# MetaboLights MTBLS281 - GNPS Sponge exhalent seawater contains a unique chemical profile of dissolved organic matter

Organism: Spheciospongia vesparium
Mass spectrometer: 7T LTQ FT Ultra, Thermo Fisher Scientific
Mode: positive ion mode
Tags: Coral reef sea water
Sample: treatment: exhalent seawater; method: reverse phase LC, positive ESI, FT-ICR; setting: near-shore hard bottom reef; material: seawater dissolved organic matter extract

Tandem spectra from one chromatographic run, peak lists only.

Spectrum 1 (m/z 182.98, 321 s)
94.885 <0.034>, 98.026 <0.031>, 98.941 <0.024>, 105.112 <0.037>, 109.052 <0.024>, 109.980 <0.025>, 110.899 <0.032>, 120.967 <0.033>, 122.937 <0.180>, 124.071 <0.038>, 125.993 <0.031>, 127.015 <0.027>, 137.064 <0.085>, 137.929 <0.048>, 138.938 <0.077>, 139.970 <0.058>, 141.019 <0.219>, 141.862 <1.000>, 150.939 <0.095>, 153.057 <0.031>, 154.109 <0.025>, 155.016 <0.135>, 164.062 <0.120>, 165.122 <0.824>, 165.973 <0.144>, 174.097 <0.054>

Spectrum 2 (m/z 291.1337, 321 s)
151.195 <0.027>, 165.995 <0.045>, 168.069 <0.118>, 169.053 <0.037>, 204.195 <0.026>, 217.261 <0.028>, 218.152 <0.031>, 228.169 <0.027>, 229.121 <0.034>, 230.248 <0.027>, 231.056 <0.062>, 232.172 <0.024>, 233.975 <0.039>, 235.127 <0.032>, 244.992 <0.098>, 246.119 <0.099>, 247.015 <0.104>, 248.083 <0.025>, 252.121 <0.053>, 253.001 <0.057>, 261.152 <0.027>, 263.177 <0.048>, 272.098 <0.215>, 273.055 <1.000>, 274.026 <0.156>

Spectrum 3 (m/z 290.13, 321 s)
150.986 <0.054>, 168.052 <0.342>, 169.101 <0.045>, 174.192 <0.022>, 216.091 <0.037>, 218.164 <0.027>, 228.083 <0.038>, 229.121 <0.031>, 230.046 <0.064>, 232.121 <0.031>, 234.198 <0.123>, 244.202 <0.080>, 246.184 <0.074>, 247.176 <0.030>, 252.119 <0.231>, 254.111 <0.053>, 255.156 <0.021>, 262.137 <0.021>, 271.119 <0.080>, 272.130 <1.000>, 273.035 <0.147>, 281.224 <0.031>

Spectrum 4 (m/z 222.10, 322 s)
72.886 <0.059>, 83.954 <0.022>, 88.059 <0.021>, 101.983 <0.279>, 130.019 <0.085>, 146.950 <0.031>, 148.011 <1.000>, 162.040 <0.035>, 164.134 <0.026>, 175.047 <0.020>, 176.077 <0.028>, 178.150 <0.027>, 179.895 <0.083>, 194.024 <0.035>, 203.063 <0.283>, 203.994 <0.400>, 204.951 <0.022>

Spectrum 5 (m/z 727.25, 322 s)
303.910 <0.076>, 316.937 <0.063>, 365.209 <0.085>, 410.146 <0.099>, 422.140 <0.081>, 427.100 <0.155>, 447.314 <0.097>, 480.213 <0.095>, 481.118 <0.067>, 482.433 <0.199>, 484.344 <0.104>, 505.291 <0.087>, 529.224 <0.054>, 558.669 <0.073>, 579.666 <0.061>, 583.023 <0.122>, 592.783 <0.055>, 606.945 <0.053>, 623.323 <0.066>, 626.129 <0.115>, 630.252 <0.066>, 631.938 <0.057>, 638.236 <0.075>, 639.404 <0.085>, 641.898 <0.155>, 654.419 <0.159>, 655.083 <0.058>, 661.447 <0.081>, 662.174 <0.051>, 668.098 <0.062>, 672.685 <0.081>, 681.377 <0.069>, 683.361 <0.143>, 692.015 <0.103>, 709.143 <1.000>, 710.067 <0.349>

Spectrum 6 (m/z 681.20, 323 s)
348.976 <0.084>, 350.178 <0.061>, 391.337 <0.040>, 409.294 <0.047>, 416.748 <0.060>, 420.392 <0.034>, 421.970 <0.036>, 428.142 <0.034>, 454.301 <0.036>, 475.896 <0.046>, 490.279 <0.104>, 494.733 <0.053>, 497.331 <0.067>, 510.797 <0.040>, 534.349 <0.035>, 575.624 <0.125>, 584.020 <0.053>, 599.727 <0.041>, 600.877 <0.030>, 605.165 <0.047>, 618.193 <0.122>, 619.104 <0.115>, 627.397 <0.041>, 636.300 <0.127>, 637.122 <0.282>, 644.955 <0.203>, 646.009 <0.050>, 647.137 <0.033>, 648.476 <0.045>, 649.078 <0.033>, 653.540 <0.047>, 661.726 <0.034>, 662.242 <0.409>, 663.192 <1.000>, 664.007 <0.158>, 671.495 <0.110>

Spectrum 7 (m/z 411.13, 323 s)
240.098 <0.023>, 321.125 <0.035>, 331.115 <0.024>, 332.197 <0.021>, 347.093 <0.032>, 348.169 <0.033>, 349.100 <0.080>, 350.237 <0.039>, 351.206 <0.037>, 352.173 <0.031>, 365.148 <0.136>, 366.093 <0.037>, 367.164 <0.106>, 374.271 <0.020>, 375.157 <0.171>, 376.094 <0.023>, 379.172 <0.041>, 381.312 <0.021>, 383.186 <0.042>, 392.279 <0.128>, 393.007 <1.000>, 394.102 <0.200>, 402.070 <0.027>

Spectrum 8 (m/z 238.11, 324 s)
112.060 <0.040>, 123.994 <0.026>, 150.010 <0.038>, 164.138 <0.031>, 177.077 <0.021>, 178.141 <0.050>, 178.997 <0.020>, 191.995 <1.000>, 193.149 <0.035>, 194.152 <0.059>, 196.096 <0.021>, 206.029 <0.042>, 210.055 <0.036>, 220.058 <0.496>, 220.946 <0.082>

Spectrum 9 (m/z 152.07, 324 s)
72.077 <0.017>, 88.874 <0.008>, 92.059 <0.013>, 96.068 <0.016>, 98.028 <0.010>, 106.948 <0.016>, 107.891 <0.021>, 109.040 <0.040>, 109.926 <0.328>, 111.018 <0.138>, 112.130 <0.067>, 120.035 <0.009>, 124.011 <0.123>, 125.019 <0.045>, 130.962 <0.010>, 133.945 <0.162>, 135.160 <0.166>, 152.069 <1.000>

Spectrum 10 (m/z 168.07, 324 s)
98.076 <0.030>, 107.948 <0.057>, 108.888 <0.034>, 110.966 <0.029>, 111.981 <0.112>, 123.899 <0.058>, 124.913 <0.044>, 125.886 <1.000>, 127.041 <0.060>, 135.992 <0.026>, 138.056 <0.104>, 140.038 <0.197>, 140.966 <0.032>, 149.933 <0.652>, 151.081 <0.156>

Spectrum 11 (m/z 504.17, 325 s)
300.034 <0.023>, 320.295 <0.028>, 322.794 <0.039>, 328.290 <0.026>, 398.905 <0.030>, 403.009 <0.023>, 422.318 <0.026>, 424.020 <0.089>, 432.427 <0.036>, 440.244 <0.035>, 442.211 <0.054>, 443.352 <0.051>, 445.020 <0.032>, 451.049 <0.077>, 458.053 <0.056>, 459.192 <0.094>, 460.181 <0.120>, 461.256 <0.037>, 467.848 <0.108>, 468.949 <0.204>, 473.102 <0.034>, 476.185 <0.023>, 485.162 <0.029>, 486.074 <1.000>, 486.985 <0.440>, 494.703 <0.029>, 495.344 <0.076>

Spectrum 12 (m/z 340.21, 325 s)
192.224 <0.042>, 208.200 <0.023>, 210.122 <0.048>, 250.091 <0.021>, 259.992 <0.023>, 276.220 <0.020>, 278.303 <0.022>, 280.046 <0.051>, 294.142 <0.103>, 295.165 <0.076>, 296.236 <0.065>, 297.060 <0.026>, 304.049 <0.057>, 305.140 <0.027>, 312.148 <0.033>, 322.151 <1.000>, 323.058 <0.216>, 331.300 <0.023>

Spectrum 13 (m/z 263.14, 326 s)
176.893 <0.025>, 178.095 <0.034>, 189.038 <0.034>, 191.129 <0.032>, 201.154 <0.036>, 202.133 <0.049>, 203.055 <0.048>, 204.089 <0.118>, 205.165 <0.045>, 217.107 <0.217>, 218.097 <0.081>, 219.062 <0.165>, 220.129 <0.042>, 221.058 <0.097>, 233.120 <0.046>, 235.236 <0.097>, 244.053 <0.065>, 245.075 <1.000>, 246.044 <0.182>, 254.136 <0.027>

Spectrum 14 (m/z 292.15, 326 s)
148.036 <0.027>, 166.078 <0.027>, 172.022 <0.022>, 175.119 <0.036>, 178.139 <0.034>, 189.177 <0.041>, 190.067 <0.037>, 200.113 <0.034>, 203.022 <0.023>, 204.098 <0.104>, 206.116 <0.060>, 214.023 <0.025>, 218.215 <0.053>, 219.003 <0.032>, 220.040 <0.085>, 227.970 <0.032>, 230.136 <0.090>, 230.995 <0.030>, 232.082 <0.096>, 233.124 <0.032>, 234.133 <0.045>, 246.149 <0.173>, 247.131 <0.099>, 248.014 <0.122>, 249.116 <0.050>, 249.832 <0.028>, 256.130 <0.085>, 256.886 <0.041>, 259.972 <0.044>, 262.308 <0.022>, 264.078 <0.215>, 273.167 <0.125>, 274.075 <1.000>, 275.195 <0.307>, 283.081 <0.025>, 283.767 <0.035>

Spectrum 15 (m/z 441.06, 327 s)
257.174 <0.032>, 311.247 <0.026>, 341.762 <0.025>, 352.127 <0.027>, 359.031 <0.025>, 377.110 <0.022>, 378.279 <0.034>, 379.267 <0.084>, 380.202 <0.034>, 381.104 <0.036>, 395.016 <0.095>, 396.224 <0.075>, 397.094 <0.098>, 398.056 <0.046>, 399.137 <0.027>, 404.175 <0.098>, 405.064 <0.182>, 405.960 <0.064>, 408.237 <0.023>, 411.370 <0.020>, 412.288 <0.022>, 413.110 <0.024>, 422.048 <0.523>, 423.085 <1.000>, 423.998 <0.174>, 431.228 <0.029>

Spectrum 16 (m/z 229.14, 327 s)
115.944 <0.060>, 127.142 <0.031>, 128.981 <0.058>, 140.882 <0.042>, 142.117 <0.086>, 146.927 <0.146>, 155.024 <0.038>, 159.076 <0.083>, 167.174 <0.040>, 168.184 <0.020>, 169.060 <0.055>, 170.083 <0.041>, 171.175 <0.022>, 183.168 <0.099>, 184.037 <0.029>, 185.064 <0.039>, 186.051 <0.022>, 186.963 <0.055>, 192.969 <0.092>, 198.122 <0.153>, 201.226 <0.074>, 210.074 <0.045>, 211.097 <1.000>, 212.084 <0.123>

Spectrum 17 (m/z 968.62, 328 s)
333.032 <0.127>, 337.197 <0.186>, 345.119 <0.087>, 389.805 <0.309>, 409.033 <0.127>, 423.072 <0.565>, 425.089 <0.220>, 433.031 <0.137>, 435.253 <0.168>, 446.148 <0.213>, 456.253 <0.215>, 472.039 <0.179>, 496.963 <0.081>, 519.495 <0.215>, 538.869 <0.082>, 544.286 <0.096>, 545.075 <0.313>, 588.372 <0.185>, 595.430 <0.203>, 607.176 <0.269>, 656.261 <0.455>, 787.160 <0.223>, 795.304 <0.260>, 807.950 <0.216>, 862.511 <0.242>, 864.514 <0.212>, 868.151 <0.249>, 892.420 <0.210>, 906.171 <0.223>, 923.980 <0.230>, 948.913 <0.360>, 950.266 <1.000>

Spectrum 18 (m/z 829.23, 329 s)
234.072 <0.062>, 286.155 <0.078>, 355.218 <0.080>, 363.150 <0.049>, 392.332 <0.047>, 453.149 <0.105>, 502.144 <0.060>, 515.198 <0.058>, 546.850 <0.066>, 585.157 <0.059>, 596.836 <0.041>, 611.132 <0.075>, 621.841 <0.045>, 688.618 <0.050>, 692.400 <0.058>, 695.218 <0.063>, 697.342 <0.087>, 701.091 <0.087>, 704.865 <0.041>, 713.031 <0.103>, 724.469 <0.085>, 740.237 <0.073>, 752.069 <0.096>, 759.087 <0.104>, 768.926 <0.053>, 774.959 <0.042>, 775.963 <0.121>, 783.189 <0.075>, 785.504 <0.073>, 789.253 <0.174>, 807.779 <0.074>, 810.013 <0.223>, 810.545 <0.037>, 811.092 <1.000>, 811.776 <0.092>, 820.844 <0.111>

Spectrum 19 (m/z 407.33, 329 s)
263.127 <0.024>, 268.055 <0.033>, 302.238 <0.026>, 317.317 <0.031>, 323.295 <0.035>, 328.017 <0.028>, 329.062 <0.021>, 336.092 <0.034>, 343.078 <0.046>, 345.261 <0.066>, 346.089 <0.061>, 347.249 <0.050>, 348.157 <0.050>, 361.227 <0.137>, 362.147 <0.053>, 363.164 <0.173>, 364.119 <0.051>, 370.896 <0.117>, 371.991 <0.070>, 380.145 <0.028>, 389.077 <1.000>, 390.063 <0.425>, 398.111 <0.027>

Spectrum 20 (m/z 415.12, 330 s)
172.032 <0.028>, 227.139 <0.029>, 302.157 <0.032>, 326.220 <0.021>, 334.274 <0.033>, 335.097 <0.042>, 343.085 <0.030>, 351.105 <0.066>, 353.070 <0.064>, 354.048 <0.027>, 355.318 <0.028>, 356.154 <0.045>, 361.107 <0.040>, 369.062 <0.113>, 370.183 <0.052>, 371.141 <0.032>, 378.099 <0.036>, 379.038 <0.161>, 380.132 <0.059>, 383.103 <0.051>, 384.117 <0.033>, 387.133 <0.032>, 396.267 <0.178>, 397.044 <1.000>, 398.078 <0.227>, 405.695 <0.029>

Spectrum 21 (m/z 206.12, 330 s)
117.972 <0.029>, 120.001 <0.026>, 126.936 <0.023>, 127.990 <0.028>, 135.878 <0.082>, 137.903 <0.029>, 145.038 <0.042>, 146.067 <0.085>, 147.914 <0.040>, 150.009 <0.093>, 159.983 <0.320>, 161.063 <0.037>, 162.078 <0.085>, 163.059 <0.060>, 164.080 <0.244>, 176.163 <0.065>, 176.950 <0.028>, 178.120 <0.290>, 183.090 <0.028>, 188.048 <1.000>, 188.898 <0.134>, 191.043 <0.114>

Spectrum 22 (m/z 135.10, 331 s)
72.917 <0.467>, 88.905 <1.000>, 107.015 <0.026>, 116.970 <0.542>

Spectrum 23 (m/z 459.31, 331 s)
331.929 <0.024>, 368.251 <0.023>, 369.035 <0.036>, 379.283 <0.061>, 386.978 <0.026>, 398.081 <0.046>, 399.048 <0.051>, 405.046 <0.056>, 406.236 <0.032>, 413.012 <0.099>, 413.976 <0.045>, 415.027 <0.118>, 416.101 <0.057>, 423.069 <0.195>, 423.957 <0.075>, 426.006 <0.022>, 427.130 <0.020>, 431.030 <0.028>, 432.498 <0.034>, 436.488 <0.020>, 440.080 <0.034>, 441.100 <1.000>, 442.056 <0.476>, 449.951 <0.082>

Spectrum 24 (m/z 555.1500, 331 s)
269.314 <0.027>, 303.314 <0.028>, 324.066 <0.028>, 327.235 <0.037>, 351.197 <0.028>, 365.016 <0.027>, 439.059 <0.026>, 452.869 <0.025>, 466.074 <0.046>, 469.109 <0.051>, 473.370 <0.042>, 474.129 <0.062>, 474.984 <0.051>, 482.239 <0.028>, 491.120 <0.065>, 492.119 <0.042>, 493.284 <0.096>, 494.261 <0.070>, 495.029 <0.042>, 497.268 <0.025>, 501.240 <0.046>, 509.130 <0.166>, 510.178 <0.159>, 511.046 <0.174>, 512.099 <0.077>, 518.060 <0.088>, 519.165 <0.258>, 520.195 <0.090>, 521.431 <0.032>, 523.323 <0.030>, 526.093 <0.042>, 536.156 <0.531>, 537.023 <1.000>, 538.220 <0.445>, 545.266 <0.026>, 546.171 <0.025>

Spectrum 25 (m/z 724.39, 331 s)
248.160 <0.032>, 352.279 <0.030>, 354.926 <0.037>, 422.900 <0.032>, 438.279 <0.024>, 471.888 <0.027>, 494.217 <0.032>, 510.141 <0.026>, 592.351 <0.044>, 606.234 <0.037>, 609.272 <0.078>, 620.303 <0.029>, 636.365 <0.055>, 637.328 <0.044>, 642.279 <0.104>, 642.809 <0.047>, 644.297 <0.051>, 645.216 <0.035>, 649.243 <0.035>, 652.235 <0.062>, 653.312 <0.043>, 656.880 <0.040>, 660.078 <0.040>, 663.391 <0.048>, 679.227 <0.064>, 680.111 <0.345>, 682.199 <0.038>, 688.126 <0.125>, 689.051 <0.029>, 692.267 <0.036>, 693.916 <0.032>, 701.415 <0.075>, 706.018 <1.000>, 706.796 <0.089>, 707.346 <0.152>, 713.710 <0.058>

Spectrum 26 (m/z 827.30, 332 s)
266.060 <0.048>, 285.137 <0.061>, 339.207 <0.030>, 341.076 <0.047>, 352.922 <0.036>, 372.372 <0.033>, 377.316 <0.046>, 380.037 <0.028>, 400.895 <0.048>, 452.325 <0.028>, 480.497 <0.043>, 481.361 <0.030>, 525.327 <0.037>, 539.114 <0.074>, 635.655 <0.197>, 643.225 <0.076>, 651.962 <0.030>, 665.195 <0.026>, 692.199 <0.027>, 716.842 <0.048>, 732.180 <0.044>, 737.031 <0.028>, 741.171 <0.034>, 742.407 <0.063>, 745.005 <0.030>, 746.528 <0.077>, 753.480 <0.049>, 773.120 <0.115>, 774.141 <0.058>, 781.172 <0.100>, 783.468 <0.046>, 791.187 <0.043>, 792.213 <0.066>, 809.023 <1.000>, 810.363 <0.102>, 817.997 <0.069>

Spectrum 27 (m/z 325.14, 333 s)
179.933 <0.037>, 212.182 <0.022>, 250.202 <0.020>, 251.203 <0.029>, 263.104 <0.036>, 264.219 <0.025>, 265.083 <0.041>, 268.161 <0.527>, 269.183 <0.324>, 279.061 <0.123>, 280.227 <0.069>, 281.099 <0.134>, 289.253 <0.095>, 290.097 <0.036>, 293.113 <0.035>, 296.998 <0.032>, 306.253 <0.032>, 307.069 <1.000>, 308.111 <0.199>, 315.887 <0.038>

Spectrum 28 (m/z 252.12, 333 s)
138.098 <0.041>, 152.085 <0.041>, 164.098 <0.044>, 166.069 <0.029>, 174.046 <0.027>, 176.148 <0.033>, 176.866 <0.028>, 178.069 <0.073>, 188.190 <0.028>, 189.000 <0.048>, 192.140 <0.053>, 193.059 <0.073>, 194.136 <0.049>, 196.068 <0.029>, 206.006 <0.203>, 207.133 <0.058>, 208.037 <0.136>, 216.048 <0.058>, 220.075 <0.041>, 224.050 <0.049>, 224.771 <0.020>, 233.108 <0.180>, 234.119 <1.000>, 235.037 <0.136>

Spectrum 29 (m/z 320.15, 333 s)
164.106 <0.038>, 176.038 <0.038>, 216.154 <0.049>, 220.237 <0.038>, 222.062 <0.028>, 229.070 <0.026>, 230.222 <0.057>, 232.189 <0.066>, 234.228 <0.034>, 240.015 <0.044>, 241.254 <0.027>, 242.211 <0.025>, 243.072 <0.042>, 246.174 <0.032>, 248.039 <0.041>, 249.010 <0.024>, 250.223 <0.028>, 256.139 <0.085>, 258.086 <0.098>, 260.093 <0.086>, 261.269 <0.030>, 266.306 <0.036>, 274.087 <0.217>, 275.144 <0.041>, 276.144 <0.122>, 277.028 <0.064>, 278.124 <0.059>, 284.142 <0.134>, 285.120 <0.056>, 291.956 <0.089>, 297.016 <0.024>, 297.963 <0.029>, 302.122 <1.000>, 303.097 <0.201>, 310.769 <0.051>, 311.713 <0.025>

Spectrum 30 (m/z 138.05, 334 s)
55.903 <0.036>, 57.992 <0.036>, 72.071 <0.057>, 80.938 <0.054>, 81.986 <0.170>, 82.947 <0.124>, 92.982 <0.049>, 93.971 <0.101>, 94.929 <0.130>, 95.960 <0.963>, 103.937 <0.131>, 107.130 <0.032>, 109.084 <0.093>, 110.094 <0.479>, 110.915 <0.430>, 119.876 <1.000>, 121.048 <0.318>, 123.076 <0.059>

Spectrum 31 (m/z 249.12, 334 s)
98.055 <0.033>, 124.086 <0.035>, 135.896 <0.032>, 148.910 <0.037>, 158.930 <0.042>, 160.085 <0.033>, 176.207 <0.032>, 177.008 <0.036>, 186.996 <0.055>, 189.069 <0.157>, 189.997 <0.086>, 191.863 <0.029>, 193.028 <0.032>, 203.032 <0.474>, 204.204 <0.115>, 205.102 <0.126>, 205.938 <0.042>, 207.037 <0.065>, 213.151 <0.035>, 217.173 <0.054>, 218.224 <0.029>, 219.252 <0.037>, 221.127 <0.083>, 230.143 <0.128>, 231.035 <1.000>, 232.034 <0.224>, 240.801 <0.033>

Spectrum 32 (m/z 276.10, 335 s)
158.060 <0.024>, 160.096 <0.026>, 172.090 <0.022>, 178.109 <0.030>, 186.006 <0.033>, 187.158 <0.031>, 202.064 <0.064>, 203.058 <0.063>, 204.121 <0.055>, 206.230 <0.030>, 208.097 <0.024>, 211.997 <0.045>, 214.109 <0.060>, 216.079 <0.122>, 217.210 <0.046>, 218.183 <0.080>, 220.185 <0.024>, 229.284 <0.021>, 230.115 <0.211>, 231.032 <0.104>, 232.157 <0.269>, 233.047 <0.061>, 234.173 <0.040>, 240.096 <0.104>, 241.225 <0.035>, 243.174 <0.023>, 244.104 <0.076>, 245.002 <0.035>, 246.058 <0.046>, 248.233 <0.062>, 254.249 <0.032>, 257.043 <0.151>, 258.080 <1.000>, 259.040 <0.233>, 263.759 <0.023>, 267.208 <0.026>

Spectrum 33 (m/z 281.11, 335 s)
147.152 <0.042>, 151.122 <0.021>, 164.101 <0.025>, 164.946 <0.138>, 165.975 <0.035>, 176.084 <0.025>, 178.153 <0.024>, 180.131 <0.026>, 183.156 <0.042>, 193.115 <0.031>, 194.951 <0.025>, 206.119 <0.021>, 207.951 <0.091>, 217.154 <0.029>, 218.077 <0.034>, 219.091 <0.039>, 220.064 <0.089>, 221.098 <0.068>, 221.994 <0.207>, 223.171 <0.058>, 234.206 <0.040>, 235.102 <0.144>, 236.113 <0.060>, 237.022 <0.188>, 238.156 <0.028>, 239.087 <0.036>, 243.978 <0.042>, 245.069 <0.099>, 245.992 <0.039>, 249.121 <0.058>, 253.065 <0.077>, 262.124 <0.236>, 263.074 <1.000>, 264.061 <0.151>

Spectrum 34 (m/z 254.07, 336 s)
83.889 <0.102>, 101.945 <1.000>, 114.040 <0.029>, 130.026 <0.063>, 138.978 <0.022>, 139.972 <0.027>, 148.001 <0.075>, 153.087 <0.028>, 158.087 <0.027>, 162.077 <0.062>, 165.079 <0.033>, 170.135 <0.049>, 176.119 <0.055>, 179.040 <0.029>, 179.989 <0.404>, 192.156 <0.036>, 194.069 <0.110>, 195.135 <0.052>, 196.170 <0.022>, 207.132 <0.078>, 208.071 <0.145>, 209.254 <0.054>, 210.117 <0.108>, 212.065 <0.051>, 218.127 <0.032>, 219.176 <0.020>, 221.053 <0.067>, 222.060 <0.053>, 223.220 <0.021>, 225.117 <0.031>, 226.064 <0.022>, 235.072 <0.441>, 236.084 <0.880>, 237.009 <0.088>

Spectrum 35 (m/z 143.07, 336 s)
72.989 <0.039>, 82.934 <0.084>, 86.078 <0.036>, 87.019 <0.062>, 96.955 <0.234>, 100.094 <0.021>, 100.996 <0.083>, 101.927 <0.229>, 110.936 <0.504>, 112.990 <0.022>, 115.032 <0.124>, 124.132 <0.021>, 124.939 <1.000>, 126.127 <0.054>

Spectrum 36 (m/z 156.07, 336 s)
72.017 <0.029>, 96.065 <0.061>, 97.078 <0.084>, 99.956 <0.102>, 109.892 <0.222>, 111.040 <0.078>, 111.948 <0.055>, 113.114 <0.072>, 113.935 <1.000>, 115.117 <0.029>, 120.074 <0.052>, 123.949 <0.052>, 128.109 <0.160>, 128.987 <0.066>, 137.978 <0.718>, 139.020 <0.166>

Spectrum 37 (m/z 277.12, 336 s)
158.071 <0.021>, 161.046 <0.023>, 178.052 <0.023>, 187.228 <0.033>, 189.148 <0.034>, 190.098 <0.020>, 191.027 <0.030>, 191.966 <0.025>, 199.148 <0.021>, 203.113 <0.039>, 204.206 <0.047>, 205.033 <0.055>, 215.107 <0.109>, 216.140 <0.051>, 217.107 <0.086>, 218.219 <0.045>, 231.081 <0.161>, 232.173 <0.091>, 233.139 <0.279>, 234.282 <0.026>, 235.208 <0.129>, 241.128 <0.060>, 245.061 <0.035>, 247.206 <0.028>, 248.247 <0.030>, 249.194 <0.091>, 249.962 <0.023>, 258.199 <0.108>, 259.106 <1.000>, 260.027 <0.164>, 268.180 <0.032>

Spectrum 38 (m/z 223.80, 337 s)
102.065 <0.051>, 109.007 <0.022>, 123.107 <0.022>, 138.962 <0.027>, 141.059 <0.028>, 146.955 <0.031>, 148.074 <0.107>, 148.933 <0.081>, 150.042 <0.180>, 151.103 <0.060>, 154.028 <0.038>, 155.128 <0.047>, 161.025 <0.029>, 162.111 <0.041>, 163.085 <0.127>, 164.010 <0.111>, 164.983 <0.105>, 165.970 <0.033>, 167.095 <0.023>, 176.990 <0.133>, 178.014 <0.232>, 179.160 <0.149>, 180.057 <0.058>, 181.003 <0.122>, 182.111 <0.040>, 182.903 <0.042>, 187.159 <0.022>, 192.069 <0.027>, 193.990 <0.022>, 195.065 <0.091>, 196.125 <0.058>, 205.047 <0.649>, 206.005 <1.000>, 207.001 <0.103>, 209.072 <0.047>, 215.183 <0.033>

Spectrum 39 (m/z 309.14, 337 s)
176.091 <0.026>, 177.135 <0.029>, 203.054 <0.022>, 204.210 <0.048>, 205.959 <0.022>, 208.227 <0.030>, 229.036 <0.024>, 230.117 <0.027>, 236.116 <0.034>, 244.172 <0.029>, 246.075 <0.033>, 247.126 <0.076>, 248.041 <0.062>, 249.261 <0.058>, 250.067 <0.022>, 255.015 <0.024>, 262.162 <0.044>, 263.107 <0.157>, 264.073 <0.106>, 265.130 <0.141>, 272.246 <0.027>, 273.168 <0.061>, 274.172 <0.040>, 277.112 <0.061>, 280.235 <0.023>, 281.122 <0.054>, 290.186 <0.218>, 291.087 <1.000>, 292.082 <0.182>, 300.150 <0.033>, 300.688 <0.023>

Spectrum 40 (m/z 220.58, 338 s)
110.877 <0.033>, 116.012 <0.046>, 121.977 <0.036>, 138.002 <0.039>, 138.990 <0.039>, 148.124 <0.028>, 149.115 <0.029>, 150.016 <0.030>, 159.148 <0.038>, 160.085 <0.060>, 160.893 <0.025>, 162.061 <0.035>, 162.921 <0.032>, 164.125 <0.058>, 165.017 <0.037>, 174.021 <0.111>, 175.037 <0.105>, 176.094 <0.088>, 177.034 <0.061>, 178.126 <0.083>, 179.040 <0.078>, 183.113 <0.024>, 188.102 <0.028>, 190.169 <0.037>, 190.972 <0.092>, 191.983 <0.120>, 193.111 <0.059>, 194.001 <0.021>, 202.050 <0.530>, 202.989 <1.000>, 204.135 <0.136>, 205.011 <0.021>, 206.046 <0.032>
